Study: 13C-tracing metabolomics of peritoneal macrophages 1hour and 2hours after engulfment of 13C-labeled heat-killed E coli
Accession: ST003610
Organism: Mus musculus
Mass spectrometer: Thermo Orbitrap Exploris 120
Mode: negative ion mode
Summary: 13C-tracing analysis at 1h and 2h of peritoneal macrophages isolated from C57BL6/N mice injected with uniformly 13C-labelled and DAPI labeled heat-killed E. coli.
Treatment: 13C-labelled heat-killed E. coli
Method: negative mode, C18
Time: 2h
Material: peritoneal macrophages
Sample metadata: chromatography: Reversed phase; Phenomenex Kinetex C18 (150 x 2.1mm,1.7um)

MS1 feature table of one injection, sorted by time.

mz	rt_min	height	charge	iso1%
126.965	4.90	4.1e5	-	-
158.893	4.90	2.5e5	-	-
160.893	4.90	4.4e5	-	-
141.017	4.90	2.7e5	-	-
103.040	4.91	2.2e5	-	-
89.024	4.91	9.1e4	-	-
118.927	4.91	5.8e4	-	-
112.986	4.91	5.1e5	-	-
126.965	4.92	4.3e5	-	-
187.010	4.92	1.0e5	-	-
109.041	4.92	5.2e4	-	-
172.994	4.92	6.4e4	-	-
80.917	4.94	3.8e5	-	-
156.895	4.94	3.7e5	-	-
98.025	4.94	7.5e4	-	-
101.024	4.95	1.3e5	-	-
115.040	4.95	8.0e4	-	-
109.041	4.95	5.5e4	-	-
141.017	4.96	2.8e5	-	-
118.927	4.97	5.1e4	-	-
141.017	4.98	2.7e5	-	-
98.025	4.98	7.9e4	-	-
101.024	4.99	1.3e5	-	-
